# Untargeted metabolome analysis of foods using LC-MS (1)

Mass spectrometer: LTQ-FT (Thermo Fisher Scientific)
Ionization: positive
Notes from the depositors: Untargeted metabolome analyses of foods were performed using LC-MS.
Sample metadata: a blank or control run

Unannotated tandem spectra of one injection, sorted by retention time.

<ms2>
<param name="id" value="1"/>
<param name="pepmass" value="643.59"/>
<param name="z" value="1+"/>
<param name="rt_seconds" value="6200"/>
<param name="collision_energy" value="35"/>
<masses>278.91 295.00 372.76 407.31 523.24 541.39 593.39 609.32 626.58 627.31</masses>
<heights>15 43 100 15 19 17 12 43 16 74</heights>
</ms2>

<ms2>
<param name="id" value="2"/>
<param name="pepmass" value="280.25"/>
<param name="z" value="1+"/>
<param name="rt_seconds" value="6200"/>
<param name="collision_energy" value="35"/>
<masses>168.09 231.26 249.01</masses>
<heights>2 2 100</heights>
</ms2>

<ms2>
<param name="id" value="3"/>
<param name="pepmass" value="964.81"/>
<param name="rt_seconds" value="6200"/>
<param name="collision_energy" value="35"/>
<masses>325.40 435.38 477.43 500.28 625.20 685.42 856.00 907.43 923.32 965.15</masses>
<heights>38 58 32 49 21 100 54 84 76 86</heights>
</ms2>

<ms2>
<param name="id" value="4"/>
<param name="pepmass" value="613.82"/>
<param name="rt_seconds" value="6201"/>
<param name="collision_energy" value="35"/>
<masses>207.81 278.28 359.26 374.99 390.73 417.52 420.36 454.99 550.22 596.33</masses>
<heights>46 93 98 54 44 92 62 74 45 100</heights>
</ms2>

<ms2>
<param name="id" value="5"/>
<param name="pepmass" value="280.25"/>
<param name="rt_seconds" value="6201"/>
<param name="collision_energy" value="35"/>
<masses>128.05 153.04 249.02 262.05 263.39</masses>
<heights>1 1 100 2 1</heights>
</ms2>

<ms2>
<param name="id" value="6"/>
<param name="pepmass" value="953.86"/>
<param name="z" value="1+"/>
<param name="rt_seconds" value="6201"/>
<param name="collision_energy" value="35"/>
<masses>491.44 735.24 746.67 765.25 832.13 893.96 894.95 909.69 935.59 936.45</masses>
<heights>50 47 73 62 99 100 54 100 58 100</heights>
</ms2>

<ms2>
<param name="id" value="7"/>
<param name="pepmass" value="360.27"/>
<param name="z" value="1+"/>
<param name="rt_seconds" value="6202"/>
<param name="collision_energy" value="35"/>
<masses>180.73 241.06 271.11 275.25 293.08 310.65 311.33 329.07 332.51 342.11</masses>
<heights>38 46 51 85 45 95 92 84 100 73</heights>
</ms2>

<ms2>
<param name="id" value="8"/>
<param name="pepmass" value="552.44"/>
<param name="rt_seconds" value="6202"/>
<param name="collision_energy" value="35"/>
<masses>251.25 385.47 465.58 471.26 502.99 507.53 514.11 515.77 521.53 534.95</masses>
<heights>39 20 30 42 51 28 32 27 75 100</heights>
</ms2>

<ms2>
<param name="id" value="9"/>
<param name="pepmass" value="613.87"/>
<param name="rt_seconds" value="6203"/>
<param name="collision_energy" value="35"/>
<masses>288.26 356.95 358.26 430.29 479.13 508.51 537.42 572.62 583.31 595.61</masses>
<heights>22 32 26 35 100 27 19 26 24 87</heights>
</ms2>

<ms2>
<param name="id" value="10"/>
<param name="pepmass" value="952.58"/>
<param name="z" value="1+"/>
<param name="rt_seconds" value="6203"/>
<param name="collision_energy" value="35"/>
<masses>322.82 329.36 520.40 521.09 635.50 831.51 884.56 894.66 909.68 936.03</masses>
<heights>48 59 29 76 33 100 25 27 48 75</heights>
</ms2>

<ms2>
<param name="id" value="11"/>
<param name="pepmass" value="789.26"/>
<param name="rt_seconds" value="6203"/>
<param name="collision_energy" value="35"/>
<masses>341.46 367.67 403.34 463.26 505.39 549.53 626.53 684.89 731.99 770.84</masses>
<heights>92 64 63 62 58 56 51 100 93 71</heights>
</ms2>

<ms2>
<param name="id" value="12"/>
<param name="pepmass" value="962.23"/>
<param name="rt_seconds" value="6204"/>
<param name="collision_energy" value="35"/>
<masses>278.94 563.47 597.05 695.33 772.60 773.72 894.39 925.63 926.92 943.80</masses>
<heights>50 59 25 25 49 25 32 30 60 100</heights>
</ms2>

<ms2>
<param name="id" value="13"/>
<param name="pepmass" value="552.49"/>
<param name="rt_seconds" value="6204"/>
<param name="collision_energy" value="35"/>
<masses>366.36 423.47 494.96 499.96 506.15 521.05 526.49 535.05</masses>
<heights>35 21 47 40 48 45 13 100</heights>
</ms2>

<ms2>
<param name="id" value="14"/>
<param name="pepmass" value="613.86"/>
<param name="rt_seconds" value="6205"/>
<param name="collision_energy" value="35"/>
<masses>337.06 345.24 359.40 374.91 415.55 478.14 478.88 564.14 595.25 596.36</masses>
<heights>35 32 22 25 27 44 31 35 53 100</heights>
</ms2>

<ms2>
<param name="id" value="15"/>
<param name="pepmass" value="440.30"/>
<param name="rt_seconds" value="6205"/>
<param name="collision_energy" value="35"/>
<masses>157.08 203.09 210.98 311.19 339.55 373.43 395.40 409.21 421.88 423.24</masses>
<heights>36 53 40 46 39 46 37 73 100 44</heights>
</ms2>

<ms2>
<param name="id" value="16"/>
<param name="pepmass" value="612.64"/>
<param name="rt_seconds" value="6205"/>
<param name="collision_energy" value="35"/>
<masses>251.26 269.14 355.32 356.17 357.25 535.35 545.51 563.17 581.45 595.28</masses>
<heights>20 16 21 13 31 19 27 22 37 100</heights>
</ms2>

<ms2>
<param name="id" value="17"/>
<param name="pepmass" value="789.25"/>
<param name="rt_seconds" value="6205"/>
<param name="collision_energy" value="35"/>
<masses>305.34 455.23 683.68 685.41 700.46 732.18 752.33 757.01 771.18 772.06</masses>
<heights>21 75 23 19 67 42 27 41 100 60</heights>
</ms2>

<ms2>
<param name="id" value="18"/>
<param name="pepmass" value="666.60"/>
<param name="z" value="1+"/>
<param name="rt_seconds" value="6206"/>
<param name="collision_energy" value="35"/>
<masses>319.18 427.40 479.94 511.22 551.51 608.45 620.25 634.56 635.48 648.23</masses>
<heights>42 40 58 42 40 53 100 58 57 55</heights>
</ms2>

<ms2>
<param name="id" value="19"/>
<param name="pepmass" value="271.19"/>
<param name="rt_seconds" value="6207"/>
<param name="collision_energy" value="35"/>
<masses>163.03 185.15 212.05 213.65 225.13 229.00 234.62 237.09 253.06</masses>
<heights>18 36 7 9 6 5 28 7 100</heights>
</ms2>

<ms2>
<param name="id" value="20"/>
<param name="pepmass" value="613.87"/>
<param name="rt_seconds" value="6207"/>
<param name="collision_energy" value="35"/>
<masses>300.49 357.06 483.26 504.77 523.25 546.50 560.22 582.40 595.48 596.35</masses>
<heights>35 35 57 27 30 36 44 49 32 100</heights>
</ms2>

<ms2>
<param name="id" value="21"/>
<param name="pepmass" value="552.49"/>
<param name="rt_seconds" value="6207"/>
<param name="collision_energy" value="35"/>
<masses>144.30 403.37 503.02 507.12 514.17 516.94 521.20 525.17 534.74 535.42</masses>
<heights>44 42 18 92 22 100 76 31 15 74</heights>
</ms2>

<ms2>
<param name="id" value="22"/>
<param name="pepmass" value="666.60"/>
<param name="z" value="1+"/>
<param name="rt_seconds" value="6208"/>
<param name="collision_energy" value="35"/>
<masses>273.60 417.02 451.74 461.04 486.00 613.00 617.50</masses>
<heights>22 30 25 49 32 100 25</heights>
</ms2>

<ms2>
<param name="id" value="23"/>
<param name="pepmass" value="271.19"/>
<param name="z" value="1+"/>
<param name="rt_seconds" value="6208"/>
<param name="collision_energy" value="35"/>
<masses>123.05 128.74 229.35 253.14</masses>
<heights>100 91 20 18</heights>
</ms2>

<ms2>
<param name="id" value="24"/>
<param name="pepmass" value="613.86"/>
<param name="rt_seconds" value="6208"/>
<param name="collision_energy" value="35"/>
<masses>271.02 306.94 331.76 388.77 509.40 529.42 586.44 595.17 596.69 597.46</masses>
<heights>66 65 100 86 60 49 61 82 90 57</heights>
</ms2>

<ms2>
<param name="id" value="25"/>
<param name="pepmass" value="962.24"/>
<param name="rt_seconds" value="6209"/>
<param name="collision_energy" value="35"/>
<masses>315.29 587.60 602.85 665.25 678.99 751.87 755.97 858.05 860.55 895.72</masses>
<heights>45 57 77 51 38 42 52 39 34 100</heights>
</ms2>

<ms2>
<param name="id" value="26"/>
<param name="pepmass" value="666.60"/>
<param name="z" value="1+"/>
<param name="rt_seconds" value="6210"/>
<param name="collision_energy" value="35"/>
<masses>287.36 429.54 503.06 519.32 563.39 599.60 607.61 610.30 613.60 635.52</masses>
<heights>26 37 51 32 26 52 50 100 27 24</heights>
</ms2>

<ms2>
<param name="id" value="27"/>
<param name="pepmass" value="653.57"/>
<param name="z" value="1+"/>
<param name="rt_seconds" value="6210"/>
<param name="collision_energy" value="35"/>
<masses>233.12 319.10 331.17 342.58 383.50 389.33 406.81 413.31 437.42 635.80</masses>
<heights>61 100 54 50 62 73 55 86 47 50</heights>
</ms2>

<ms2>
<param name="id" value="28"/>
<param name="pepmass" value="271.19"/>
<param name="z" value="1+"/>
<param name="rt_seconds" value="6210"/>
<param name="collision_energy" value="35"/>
<masses>143.03 159.25 171.13 174.80 213.04 229.95 235.52 240.14 253.15 271.27</masses>
<heights>28 30 28 54 39 32 26 30 100 54</heights>
</ms2>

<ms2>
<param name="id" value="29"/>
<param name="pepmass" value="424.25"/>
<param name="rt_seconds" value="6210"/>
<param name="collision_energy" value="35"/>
<masses>212.40 239.11 327.28 339.75 350.20 374.63 375.38 396.12 407.28</masses>
<heights>38 41 18 71 21 81 49 100 28</heights>
</ms2>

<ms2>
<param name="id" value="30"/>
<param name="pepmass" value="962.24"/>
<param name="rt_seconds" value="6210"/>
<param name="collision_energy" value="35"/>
<masses>503.29 627.28 760.29 893.80 901.80</masses>
<heights>51 15 100 63 95</heights>
</ms2>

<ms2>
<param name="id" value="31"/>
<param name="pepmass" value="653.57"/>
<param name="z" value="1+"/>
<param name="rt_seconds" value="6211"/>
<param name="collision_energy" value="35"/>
<masses>270.94 341.59 381.29 395.31 471.41 578.99 596.00 603.24 617.02 635.55</masses>
<heights>34 40 63 56 34 27 33 100 29 90</heights>
</ms2>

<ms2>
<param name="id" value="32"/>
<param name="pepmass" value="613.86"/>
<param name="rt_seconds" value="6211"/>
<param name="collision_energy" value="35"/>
<masses>177.22 333.23 356.03 581.73 583.17 595.11 596.10</masses>
<heights>62 28 58 41 51 100 18</heights>
</ms2>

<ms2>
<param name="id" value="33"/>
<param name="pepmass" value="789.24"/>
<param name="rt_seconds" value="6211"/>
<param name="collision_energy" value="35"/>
<masses>273.50 298.88 352.22 357.44 474.49 533.55 551.32 752.81 770.45 771.21</masses>
<heights>76 60 47 87 83 100 48 83 95 73</heights>
</ms2>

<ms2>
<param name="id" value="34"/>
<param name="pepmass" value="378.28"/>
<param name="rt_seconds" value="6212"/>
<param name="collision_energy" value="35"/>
<masses>135.22 144.77 169.22 184.78 288.98 306.37 307.21 328.86 347.04 360.73</masses>
<heights>13 11 12 13 12 17 26 23 51 100</heights>
</ms2>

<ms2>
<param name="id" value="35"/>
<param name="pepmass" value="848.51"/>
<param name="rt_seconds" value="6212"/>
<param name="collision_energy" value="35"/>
<masses>265.02 301.13 351.42 371.27 445.29 493.55 582.15 600.24 621.16 655.13</masses>
<heights>100 86 67 71 74 63 86 72 99 54</heights>
</ms2>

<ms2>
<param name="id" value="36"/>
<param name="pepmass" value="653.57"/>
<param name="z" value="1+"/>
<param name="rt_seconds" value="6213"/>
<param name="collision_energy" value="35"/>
<masses>381.48 383.38 389.26 435.48 457.27 477.70 599.34 619.01 622.34 635.54</masses>
<heights>73 100 42 39 39 41 43 47 44 49</heights>
</ms2>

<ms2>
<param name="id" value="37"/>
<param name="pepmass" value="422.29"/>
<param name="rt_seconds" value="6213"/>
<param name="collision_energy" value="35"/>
<masses>149.02 175.25 225.39 255.27 265.32 337.47 373.11 390.32 403.90 404.96</masses>
<heights>46 47 34 32 52 100 88 44 83 70</heights>
</ms2>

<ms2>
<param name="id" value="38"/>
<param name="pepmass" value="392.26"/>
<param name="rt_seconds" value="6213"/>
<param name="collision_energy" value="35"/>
<masses>144.45 145.06 167.02 197.34 260.37 275.11 306.70 342.87 361.24 374.37</masses>
<heights>28 28 16 20 18 18 27 27 21 100</heights>
</ms2>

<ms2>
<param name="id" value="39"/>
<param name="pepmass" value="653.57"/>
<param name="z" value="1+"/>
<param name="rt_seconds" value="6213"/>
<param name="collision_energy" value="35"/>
<masses>212.12 251.74 315.26 355.63 377.36 384.59 587.32 604.93 623.47 637.31</masses>
<heights>20 24 37 24 19 100 23 50 29 58</heights>
</ms2>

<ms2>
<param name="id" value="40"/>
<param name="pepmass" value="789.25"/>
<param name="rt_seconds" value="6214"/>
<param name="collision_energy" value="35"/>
<masses>287.12 309.07 349.42 389.25 491.24 547.26 552.47 701.22 739.18 772.31</masses>
<heights>100 59 80 53 47 63 46 49 100 56</heights>
</ms2>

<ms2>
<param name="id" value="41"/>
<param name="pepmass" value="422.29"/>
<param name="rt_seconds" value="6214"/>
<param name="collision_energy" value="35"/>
<masses>169.30 229.05 245.22 265.20 330.00 337.22 363.41 373.17 403.96 405.08</masses>
<heights>16 15 27 20 21 100 16 54 27 70</heights>
</ms2>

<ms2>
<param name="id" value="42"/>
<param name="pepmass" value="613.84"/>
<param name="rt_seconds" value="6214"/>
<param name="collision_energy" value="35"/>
<masses>313.19 320.77 332.54 343.47 522.68 552.29 567.33 577.86 595.38 596.32</masses>
<heights>48 73 100 33 54 21 68 40 52 94</heights>
</ms2>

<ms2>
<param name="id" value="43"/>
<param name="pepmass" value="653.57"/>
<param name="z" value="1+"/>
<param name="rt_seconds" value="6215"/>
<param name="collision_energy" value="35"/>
<masses>193.08 281.03 287.05 356.41 373.28 383.48 384.50 442.51 569.53 636.66</masses>
<heights>56 23 36 77 100 20 30 46 37 16</heights>
</ms2>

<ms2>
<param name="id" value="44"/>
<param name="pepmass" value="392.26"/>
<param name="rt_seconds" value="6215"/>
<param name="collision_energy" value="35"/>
<masses>174.93 246.16 255.24 343.19 348.30 356.30 360.87</masses>
<heights>76 30 34 20 30 100 55</heights>
</ms2>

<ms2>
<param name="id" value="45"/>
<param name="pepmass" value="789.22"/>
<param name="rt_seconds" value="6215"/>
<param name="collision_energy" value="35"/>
<masses>309.21 521.17 551.33 593.06 636.27 683.33 689.56 711.32 731.75 771.05</masses>
<heights>64 100 32 32 28 50 39 26 41 61</heights>
</ms2>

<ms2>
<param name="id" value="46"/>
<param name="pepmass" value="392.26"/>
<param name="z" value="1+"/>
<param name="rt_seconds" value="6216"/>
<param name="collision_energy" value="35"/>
<masses>145.05 172.82 181.02 206.93 209.13 234.17 311.30 329.23 354.16 374.28</masses>
<heights>34 31 39 34 40 27 45 28 28 100</heights>
</ms2>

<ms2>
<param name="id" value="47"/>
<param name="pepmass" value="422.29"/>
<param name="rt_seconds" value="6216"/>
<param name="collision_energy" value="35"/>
<masses>270.94 279.85 337.44 351.14 355.72 378.19 380.82 386.81 391.33 404.45</masses>
<heights>45 33 29 29 30 26 53 45 84 100</heights>
</ms2>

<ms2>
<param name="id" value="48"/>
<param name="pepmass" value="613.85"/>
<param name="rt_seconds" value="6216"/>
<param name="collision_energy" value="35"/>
<masses>335.31 397.48 479.07 485.31 532.41 552.25 567.81 582.48 583.19 596.25</masses>
<heights>19 25 22 20 33 94 34 52 43 100</heights>
</ms2>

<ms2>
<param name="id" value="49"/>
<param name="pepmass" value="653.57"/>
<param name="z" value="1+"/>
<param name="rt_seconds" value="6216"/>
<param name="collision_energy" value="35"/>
<masses>278.95 408.14 423.22 505.43 525.77 550.19 554.79 562.43 587.53 594.37</masses>
<heights>71 94 35 35 79 71 100 35 36 33</heights>
</ms2>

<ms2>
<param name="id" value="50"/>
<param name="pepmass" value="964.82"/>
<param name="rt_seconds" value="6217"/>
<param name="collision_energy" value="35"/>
<masses>337.64 518.46 633.35 685.07 702.76 732.81 897.53 921.73 929.06 964.60</masses>
<heights>32 67 100 55 38 64 43 59 33 27</heights>
</ms2>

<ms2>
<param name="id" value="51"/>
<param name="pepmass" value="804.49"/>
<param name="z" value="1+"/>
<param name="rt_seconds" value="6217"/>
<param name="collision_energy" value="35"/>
<masses>359.35 439.35 549.48 593.38 643.56 655.08 686.28 786.72 787.48 788.89</masses>
<heights>15 15 15 23 29 15 26 100 79 17</heights>
</ms2>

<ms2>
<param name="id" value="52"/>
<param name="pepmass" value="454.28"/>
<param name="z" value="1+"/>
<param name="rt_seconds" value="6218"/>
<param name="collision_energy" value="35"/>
<masses>153.57 290.67 319.30 381.55 386.83 410.47 414.54 423.32 435.61 436.47</masses>
<heights>18 17 33 19 84 22 17 100 22 86</heights>
</ms2>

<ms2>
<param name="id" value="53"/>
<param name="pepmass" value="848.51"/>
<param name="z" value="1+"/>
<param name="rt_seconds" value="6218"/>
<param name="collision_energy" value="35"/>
<masses>265.34 295.38 323.20 353.45 419.41 729.80 743.46 787.49 790.52 831.08</masses>
<heights>11 66 32 12 35 14 17 11 35 100</heights>
</ms2>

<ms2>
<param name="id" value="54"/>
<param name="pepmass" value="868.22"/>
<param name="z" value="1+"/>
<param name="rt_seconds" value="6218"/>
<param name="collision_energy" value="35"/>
<masses>415.04 429.00 537.83 562.90 643.81 731.08 747.71 764.64 800.90 850.24</masses>
<heights>28 28 55 25 68 49 41 49 83 100</heights>
</ms2>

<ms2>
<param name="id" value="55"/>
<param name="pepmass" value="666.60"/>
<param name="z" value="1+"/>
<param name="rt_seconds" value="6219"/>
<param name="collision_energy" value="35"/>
<masses>179.84 253.73 338.14 445.49 495.62 530.74 565.13 583.04 631.50 649.29</masses>
<heights>30 39 43 69 42 65 100 79 83 91</heights>
</ms2>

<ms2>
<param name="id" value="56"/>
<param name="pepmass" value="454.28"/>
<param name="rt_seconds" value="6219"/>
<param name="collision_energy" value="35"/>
<masses>241.03 353.39 384.21 422.26 423.55 434.76 435.93 436.53 437.32 443.97</masses>
<heights>53 100 59 50 98 79 79 47 86 58</heights>
</ms2>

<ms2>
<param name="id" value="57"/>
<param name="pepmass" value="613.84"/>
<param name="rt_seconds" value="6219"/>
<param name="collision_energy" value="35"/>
<masses>323.17 346.46 408.75 439.19 499.47 503.33 510.41 553.28 578.21 582.53</masses>
<heights>30 35 65 34 47 38 31 100 30 66</heights>
</ms2>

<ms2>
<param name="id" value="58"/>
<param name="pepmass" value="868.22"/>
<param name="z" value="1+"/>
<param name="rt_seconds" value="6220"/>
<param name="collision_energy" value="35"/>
<masses>404.31 493.48 532.39 547.40 578.95 652.99 722.65 745.41 820.93 863.80</masses>
<heights>74 37 40 23 31 100 66 44 23 18</heights>
</ms2>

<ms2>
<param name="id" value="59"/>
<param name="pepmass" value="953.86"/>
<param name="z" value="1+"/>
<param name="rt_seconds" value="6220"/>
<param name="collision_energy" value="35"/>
<masses>334.81 499.60 728.14 765.59 830.18 936.31</masses>
<heights>32 41 31 22 72 100</heights>
</ms2>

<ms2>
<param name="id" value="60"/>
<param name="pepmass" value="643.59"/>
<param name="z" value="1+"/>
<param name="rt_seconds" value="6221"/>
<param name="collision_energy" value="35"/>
<masses>343.14 384.66 412.99 419.24 463.54 491.56 529.56 576.14 599.16 625.54</masses>
<heights>42 20 51 91 100 22 67 42 27 42</heights>
</ms2>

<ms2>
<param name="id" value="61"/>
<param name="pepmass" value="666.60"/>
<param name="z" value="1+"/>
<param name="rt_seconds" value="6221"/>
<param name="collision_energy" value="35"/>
<masses>378.38 497.15 621.24 631.38 632.77 633.44 636.49 649.17 650.40 666.64</masses>
<heights>52 92 48 96 71 40 61 84 100 64</heights>
</ms2>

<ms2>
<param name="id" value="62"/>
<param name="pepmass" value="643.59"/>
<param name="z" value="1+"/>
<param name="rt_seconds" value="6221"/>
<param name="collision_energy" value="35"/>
<masses>286.79 356.02 403.41 431.68 497.01 523.06 577.33 578.08 599.44 627.52</masses>
<heights>40 28 36 27 23 63 100 21 37 83</heights>
</ms2>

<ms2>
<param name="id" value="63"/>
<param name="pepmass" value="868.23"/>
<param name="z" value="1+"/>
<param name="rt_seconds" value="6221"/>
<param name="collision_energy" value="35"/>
<masses>266.14 439.23 625.18 673.40 696.83 801.17 802.11 810.90 819.55 832.57</masses>
<heights>36 78 19 55 24 100 30 23 31 61</heights>
</ms2>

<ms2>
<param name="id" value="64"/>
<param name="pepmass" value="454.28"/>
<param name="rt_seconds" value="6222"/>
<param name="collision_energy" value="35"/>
<masses>133.10 199.03 241.29 343.96 353.61 405.41 409.38 423.26 436.03 437.12</masses>
<heights>27 15 39 20 34 18 23 54 100 23</heights>
</ms2>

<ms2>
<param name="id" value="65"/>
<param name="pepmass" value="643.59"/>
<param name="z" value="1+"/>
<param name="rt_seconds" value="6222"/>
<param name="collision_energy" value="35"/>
<masses>287.15 371.94 386.01 477.63 483.57 530.44 573.23 594.43 612.37 626.40</masses>
<heights>85 100 36 39 37 47 76 75 84 82</heights>
</ms2>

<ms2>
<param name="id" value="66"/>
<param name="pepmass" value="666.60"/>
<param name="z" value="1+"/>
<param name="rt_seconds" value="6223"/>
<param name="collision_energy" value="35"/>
<masses>333.50 433.14 447.17 519.79 551.45 567.66 635.10 649.38 666.46</masses>
<heights>26 11 6 10 10 8 18 100 6</heights>
</ms2>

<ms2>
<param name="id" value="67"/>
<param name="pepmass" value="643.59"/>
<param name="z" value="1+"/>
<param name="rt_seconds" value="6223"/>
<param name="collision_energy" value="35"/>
<masses>254.70 461.60 479.25 523.31 527.44 559.48 581.38 585.68 594.08 595.55</masses>
<heights>29 41 32 35 69 46 28 37 42 100</heights>
</ms2>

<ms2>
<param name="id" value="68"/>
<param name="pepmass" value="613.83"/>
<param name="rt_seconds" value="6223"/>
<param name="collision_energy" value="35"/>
<masses>325.00 355.24 374.75 382.23 383.22 424.77 479.06 567.55 596.04 597.44</masses>
<heights>43 32 20 23 17 25 28 48 100 31</heights>
</ms2>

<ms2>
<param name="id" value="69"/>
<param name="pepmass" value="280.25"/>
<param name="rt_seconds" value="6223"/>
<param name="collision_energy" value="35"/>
<masses>124.00 249.03</masses>
<heights>3 100</heights>
</ms2>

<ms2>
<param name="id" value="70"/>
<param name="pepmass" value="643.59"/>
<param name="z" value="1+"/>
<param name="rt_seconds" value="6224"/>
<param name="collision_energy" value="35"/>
<masses>168.51 211.12 354.47 395.28 430.99 452.51 469.43 583.54 585.45 625.85</masses>
<heights>34 51 68 59 82 48 48 44 30 100</heights>
</ms2>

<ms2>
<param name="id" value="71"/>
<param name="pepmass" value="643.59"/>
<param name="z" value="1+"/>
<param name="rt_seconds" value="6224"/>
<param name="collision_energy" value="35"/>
<masses>203.37 365.28 372.74 447.08 471.48 499.75 587.55 595.47 613.37 627.10</masses>
<heights>10 4 4 22 15 4 22 26 33 100</heights>
</ms2>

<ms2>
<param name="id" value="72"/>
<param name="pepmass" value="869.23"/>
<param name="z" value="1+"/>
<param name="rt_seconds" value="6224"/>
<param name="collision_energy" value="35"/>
<masses>372.05 416.11 417.34 479.05 564.12 579.86 743.63 819.63 851.28 852.04</masses>
<heights>41 32 43 41 100 75 71 68 55 39</heights>
</ms2>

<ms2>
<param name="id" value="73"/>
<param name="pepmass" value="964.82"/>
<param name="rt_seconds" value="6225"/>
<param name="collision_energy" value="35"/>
<masses>319.84 363.63 635.65 640.51 656.49 711.39 848.42 856.73 915.52</masses>
<heights>87 41 91 51 78 100 40 60 46</heights>
</ms2>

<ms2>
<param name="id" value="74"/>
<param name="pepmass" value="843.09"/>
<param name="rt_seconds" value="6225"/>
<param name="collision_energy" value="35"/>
<masses>261.21 269.67 336.37 508.36 541.43 741.64 781.91 783.09 825.15</masses>
<heights>61 100 38 83 50 48 67 83 35</heights>
</ms2>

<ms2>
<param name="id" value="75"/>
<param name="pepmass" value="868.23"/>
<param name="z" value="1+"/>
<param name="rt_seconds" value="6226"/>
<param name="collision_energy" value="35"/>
<masses>326.77 400.99 488.73 495.62 578.78 604.52 652.82 746.50 800.62 849.94</masses>
<heights>29 28 41 29 29 26 29 47 100 44</heights>
</ms2>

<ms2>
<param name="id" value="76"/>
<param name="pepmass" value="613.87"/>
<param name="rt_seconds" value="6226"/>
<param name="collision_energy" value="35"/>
<masses>265.39 370.29 403.30 423.31 427.44 442.39 459.07 555.70 564.41 596.23</masses>
<heights>31 29 27 44 31 38 41 37 93 100</heights>
</ms2>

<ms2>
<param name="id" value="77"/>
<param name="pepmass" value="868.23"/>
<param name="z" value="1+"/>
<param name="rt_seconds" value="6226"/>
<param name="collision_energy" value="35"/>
<masses>401.13 441.91 564.18 579.54 587.66 605.06 769.95 785.57 801.99 809.65</masses>
<heights>68 45 46 100 69 51 38 37 63 39</heights>
</ms2>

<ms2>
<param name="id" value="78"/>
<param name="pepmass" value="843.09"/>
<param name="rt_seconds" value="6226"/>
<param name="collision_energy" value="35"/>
<masses>373.28 712.77 722.54 781.02 793.16 824.64</masses>
<heights>39 36 47 14 79 100</heights>
</ms2>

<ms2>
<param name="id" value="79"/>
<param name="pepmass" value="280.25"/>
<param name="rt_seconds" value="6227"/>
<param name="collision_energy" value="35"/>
<masses>125.05 204.01 217.27 245.34 249.12 265.08</masses>
<heights>2 2 2 5 100 3</heights>
</ms2>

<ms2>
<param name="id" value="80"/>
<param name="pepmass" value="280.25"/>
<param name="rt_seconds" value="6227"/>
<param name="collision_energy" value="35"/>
<masses>78.43 119.09 219.17 234.73 249.12 262.30</masses>
<heights>2 1 7 9 100 7</heights>
</ms2>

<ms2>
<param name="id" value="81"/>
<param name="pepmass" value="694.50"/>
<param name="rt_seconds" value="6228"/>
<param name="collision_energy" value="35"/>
<masses>323.37 447.53 478.02 480.64 533.71 542.47 607.45 627.58 663.44 676.39</masses>
<heights>2 2 2 3 2 5 8 9 100 4</heights>
</ms2>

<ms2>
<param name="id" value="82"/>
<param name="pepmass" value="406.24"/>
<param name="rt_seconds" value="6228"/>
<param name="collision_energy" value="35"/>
<masses>173.01 257.30 283.03 285.21 289.04 339.36 357.26 360.54 374.95 388.85</masses>
<heights>31 46 65 31 47 51 88 100 45 89</heights>
</ms2>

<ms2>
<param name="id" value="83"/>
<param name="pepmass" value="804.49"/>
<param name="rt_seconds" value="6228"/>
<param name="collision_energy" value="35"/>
<masses>417.27 445.51 491.34 548.14 568.35 674.50 716.46 718.95 744.42 787.28</masses>
<heights>7 8 10 19 9 10 12 12 11 100</heights>
</ms2>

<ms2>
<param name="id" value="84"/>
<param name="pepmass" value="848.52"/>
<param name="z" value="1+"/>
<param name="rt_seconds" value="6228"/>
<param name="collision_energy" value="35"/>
<masses>447.61 552.55 603.34 664.70 731.61 775.64 789.94 791.14 830.45 831.55</masses>
<heights>26 20 20 29 18 20 32 24 100 94</heights>
</ms2>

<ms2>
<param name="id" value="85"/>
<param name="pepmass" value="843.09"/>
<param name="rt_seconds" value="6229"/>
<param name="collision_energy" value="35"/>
<masses>461.76 477.41 603.41 621.38 633.72 638.65 667.66 721.70 781.45 825.00</masses>
<heights>100 71 64 42 51 71 73 41 47 45</heights>
</ms2>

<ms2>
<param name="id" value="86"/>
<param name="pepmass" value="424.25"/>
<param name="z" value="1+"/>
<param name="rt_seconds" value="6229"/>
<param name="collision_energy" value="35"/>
<masses>195.21 314.62 341.14 350.55 357.31 375.53 379.06 392.97 406.51 407.45</masses>
<heights>100 72 62 58 80 56 64 88 60 60</heights>
</ms2>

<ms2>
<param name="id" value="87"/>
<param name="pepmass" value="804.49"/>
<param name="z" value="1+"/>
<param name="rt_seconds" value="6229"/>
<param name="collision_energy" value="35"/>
<masses>225.20 335.42 473.63 567.46 582.60 655.15 703.71 743.47 777.32 787.44</masses>
<heights>12 30 100 23 13 27 26 25 61 84</heights>
</ms2>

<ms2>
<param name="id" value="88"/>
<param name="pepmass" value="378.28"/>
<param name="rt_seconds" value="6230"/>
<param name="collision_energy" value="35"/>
<masses>156.11 225.21 237.05 263.42 285.98 289.19 310.89 360.26 360.97 361.57</masses>
<heights>13 12 11 10 25 19 16 62 100 11</heights>
</ms2>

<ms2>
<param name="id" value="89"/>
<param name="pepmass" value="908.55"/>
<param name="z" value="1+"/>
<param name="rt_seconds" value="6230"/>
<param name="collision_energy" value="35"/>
<masses>408.57 482.17 621.74 659.45 668.84 787.27 811.47 849.47 877.60 891.41</masses>
<heights>41 12 14 14 51 83 34 16 18 100</heights>
</ms2>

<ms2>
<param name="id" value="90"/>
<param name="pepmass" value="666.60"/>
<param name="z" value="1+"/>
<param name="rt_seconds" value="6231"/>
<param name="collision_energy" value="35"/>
<masses>311.04 395.25 482.22 550.95 564.97 581.72 586.10 608.17 617.44 618.07</masses>
<heights>18 48 30 34 17 18 15 41 100 34</heights>
</ms2>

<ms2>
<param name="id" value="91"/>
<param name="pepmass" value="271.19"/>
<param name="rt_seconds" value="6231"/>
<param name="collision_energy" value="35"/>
<masses>144.98 211.07 212.94 229.20 243.13 253.14</masses>
<heights>60 33 34 100 12 45</heights>
</ms2>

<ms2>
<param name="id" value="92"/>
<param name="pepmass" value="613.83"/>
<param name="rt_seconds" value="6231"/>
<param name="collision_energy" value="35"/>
<masses>230.47 317.44 410.04 442.07 479.21 496.14 539.24 564.60 582.34 596.27</masses>
<heights>20 24 25 27 46 24 41 40 23 100</heights>
</ms2>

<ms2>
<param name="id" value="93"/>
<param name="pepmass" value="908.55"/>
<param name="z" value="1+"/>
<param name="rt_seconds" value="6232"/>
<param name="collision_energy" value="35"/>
<masses>312.23 337.59 372.96 557.36 699.92 717.57 847.04 850.20 873.06</masses>
<heights>25 31 22 22 100 43 65 72 71</heights>
</ms2>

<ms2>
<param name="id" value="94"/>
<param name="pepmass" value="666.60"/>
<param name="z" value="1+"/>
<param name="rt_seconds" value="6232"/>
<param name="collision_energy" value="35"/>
<masses>331.29 386.87 430.10 440.58 449.32 593.58 619.79 630.48 635.31 648.01</masses>
<heights>55 26 62 100 26 16 23 34 38 61</heights>
</ms2>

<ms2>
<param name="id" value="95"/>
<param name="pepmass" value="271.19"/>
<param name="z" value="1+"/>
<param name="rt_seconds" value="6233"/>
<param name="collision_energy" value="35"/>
<masses>201.71 225.33 232.13</masses>
<heights>44 100 30</heights>
</ms2>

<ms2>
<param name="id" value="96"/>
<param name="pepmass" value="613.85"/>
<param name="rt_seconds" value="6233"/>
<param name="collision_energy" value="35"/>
<masses>287.96 344.98 447.29 455.28 480.23 550.12 564.58 582.66 595.36 596.56</masses>
<heights>86 53 73 89 96 60 92 91 88 100</heights>
</ms2>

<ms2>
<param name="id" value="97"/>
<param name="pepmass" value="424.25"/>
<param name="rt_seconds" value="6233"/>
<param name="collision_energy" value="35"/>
<masses>295.13 299.24 332.43 333.38 347.81 374.43 375.26 393.36 405.51 406.50</masses>
<heights>52 41 56 29 47 68 100 85 34 43</heights>
</ms2>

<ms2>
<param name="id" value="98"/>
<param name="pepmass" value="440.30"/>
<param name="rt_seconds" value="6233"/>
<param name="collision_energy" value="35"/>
<masses>156.92 241.33 250.30 319.41 352.20 391.27 409.50 421.99 422.60 423.69</masses>
<heights>33 52 57 37 38 39 100 43 35 35</heights>
</ms2>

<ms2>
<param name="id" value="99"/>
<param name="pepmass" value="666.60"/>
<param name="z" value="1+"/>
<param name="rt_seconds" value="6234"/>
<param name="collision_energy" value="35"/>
<masses>193.13 311.41 443.84 459.21 476.48 506.73 578.22 634.82 648.37 649.82</masses>
<heights>17 52 22 100 25 28 14 30 24 36</heights>
</ms2>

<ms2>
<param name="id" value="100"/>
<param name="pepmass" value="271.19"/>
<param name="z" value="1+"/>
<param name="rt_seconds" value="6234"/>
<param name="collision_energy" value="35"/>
<masses>159.59 229.00 230.39 235.57 253.19</masses>
<heights>9 32 8 17 100</heights>
</ms2>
